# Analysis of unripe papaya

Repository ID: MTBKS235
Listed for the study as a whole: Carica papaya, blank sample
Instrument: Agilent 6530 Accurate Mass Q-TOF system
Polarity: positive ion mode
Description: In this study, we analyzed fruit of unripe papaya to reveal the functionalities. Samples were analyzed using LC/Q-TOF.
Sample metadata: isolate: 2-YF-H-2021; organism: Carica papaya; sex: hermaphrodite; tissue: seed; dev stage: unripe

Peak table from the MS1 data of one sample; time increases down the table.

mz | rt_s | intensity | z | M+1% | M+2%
427.307 | 2202 | 1.2e3 | - | - | -
433.190 | 2204 | 1.3e3 | - | - | -
112.085 | 2205 | 1.8e3 | - | - | -
291.193 | 2205 | 1.8e3 | - | - | -
421.320 | 2205 | 1.4e3 | - | - | -
193.145 | 2205 | 1.2e3 | - | - | -
833.234 | 2205 | 1.2e3 | - | - | -
493.358 | 2206 | 1.3e3 | - | - | -
347.311 | 2206 | 1.7e3 | 1 | 37 | -
155.150 | 2206 | 1.2e3 | - | - | -
405.297 | 2207 | 1.3e3 | - | - | -
320.313 | 2208 | 1.4e3 | - | - | -
130.049 | 2208 | 1.7e3 | - | - | -
435.339 | 2208 | 1.4e3 | - | - | -
449.330 | 2209 | 1.6e3 | - | - | -
346.291 | 2209 | 1.5e3 | - | - | -
408.359 | 2210 | 1.5e3 | - | - | -
254.208 | 2211 | 1.2e3 | - | - | -
834.231 | 2211 | 1.2e3 | 1 | 51 | -
435.341 | 2211 | 2.3e3 | - | - | -
172.096 | 2211 | 2.0e3 | - | - | -
433.321 | 2211 | 1.4e3 | - | - | -
256.227 | 2211 | 1.4e3 | - | - | -
466.384 | 2211 | 1.3e3 | - | - | -
493.379 | 2211 | 1.2e3 | - | - | -
452.366 | 2212 | 2.0e3 | - | - | -
628.368 | 2214 | 1.6e3 | - | - | -
114.090 | 2214 | 1.5e3 | - | - | -
721.505 | 2215 | 1.3e3 | - | - | -
405.296 | 2216 | 1.2e3 | - | - | -
228.311 | 2216 | 1.2e3 | - | - | -
445.380 | 2216 | 3.5e3 | - | - | -
193.152 | 2216 | 2.0e3 | - | - | -
130.051 | 2216 | 1.5e3 | - | - | -
198.183 | 2217 | 3.3e3 | - | - | -
191.140 | 2217 | 1.9e3 | - | - | -
208.167 | 2217 | 3.5e3 | - | - | -
59.059 | 2217 | 2.7e3 | - | - | -
430.362 | 2217 | 1.9e3 | - | - | -
431.376 | 2218 | 1.6e3 | - | - | -
408.305 | 2218 | 1.9e3 | - | - | -
291.195 | 2218 | 1.5e3 | - | - | -
101.070 | 2218 | 1.4e3 | - | - | -
112.086 | 2218 | 1.8e3 | - | - | -
486.389 | 2218 | 1.6e3 | - | - | -
771.639 | 2218 | 1.6e3 | - | - | -
408.354 | 2218 | 1.2e3 | - | - | -
209.155 | 2219 | 2.2e3 | - | - | -
424.281 | 2219 | 1.9e3 | - | - | -
230.244 | 2219 | 1.6e3 | - | - | -
214.179 | 2219 | 1.5e3 | - | - | -
191.143 | 2219 | 1.5e3 | - | - | -
397.455 | 2219 | 1.4e3 | - | - | -
209.156 | 2220 | 1.5e3 | - | - | -
452.362 | 2220 | 1.5e3 | - | - | -
424.275 | 2220 | 1.3e3 | - | - | -
173.129 | 2220 | 1.2e3 | - | - | -
405.295 | 2220 | 1.2e3 | 2 | 38 | -
312.360 | 2221 | 1.2e3 | - | - | -
303.289 | 2221 | 1.2e3 | - | - | -
664.456 | 2221 | 1.4e3 | - | - | -
449.331 | 2223 | 1.4e3 | - | - | -
193.148 | 2223 | 1.3e3 | - | - | -
304.294 | 2223 | 1.3e3 | - | - | -
427.365 | 2223 | 2.7e3 | - | - | -
107.070 | 2224 | 1.2e3 | - | - | -
418.363 | 2224 | 1.2e3 | - | - | -
227.181 | 2226 | 1.6e3 | - | - | -
403.231 | 2226 | 1.4e3 | - | - | -
417.362 | 2226 | 2.6e3 | - | - | -
628.375 | 2227 | 1.5e3 | - | - | -
656.509 | 2227 | 2.8e3 | - | - | -
230.246 | 2227 | 1.5e3 | - | - | -
405.299 | 2227 | 1.4e3 | - | - | -
489.393 | 2228 | 1.7e3 | - | - | -
291.193 | 2228 | 1.6e3 | - | - | -
712.598 | 2229 | 1.7e3 | - | - | -
193.146 | 2229 | 1.4e3 | - | - | -
227.178 | 2229 | 1.6e3 | - | - | -
726.616 | 2229 | 1.5e3 | 1 | 59 | -
698.582 | 2230 | 1.5e3 | - | - | -
628.372 | 2230 | 1.4e3 | - | - | -
414.354 | 2230 | 1.3e3 | - | - | -
427.371 | 2230 | 3.0e3 | - | - | -
115.085 | 2230 | 2.3e3 | - | - | -
657.511 | 2230 | 1.5e3 | - | - | -
658.513 | 2231 | 1.3e3 | 1 | 52 | -
172.096 | 2231 | 2.7e3 | - | - | -
516.420 | 2232 | 1.6e3 | - | - | -
434.329 | 2232 | 1.3e3 | - | - | -
279.159 | 2232 | 2.6e3 | - | - | -
740.630 | 2232 | 1.6e3 | - | - | -
664.462 | 2232 | 1.4e3 | - | - | -
399.233 | 2232 | 1.3e3 | - | - | -
155.150 | 2233 | 1.2e3 | - | - | -
417.361 | 2233 | 2.2e3 | - | - | -
130.049 | 2233 | 2.1e3 | - | - | -
230.243 | 2233 | 1.5e3 | - | - | -
684.568 | 2233 | 1.3e3 | - | - | -
428.378 | 2233 | 1.4e3 | - | - | -
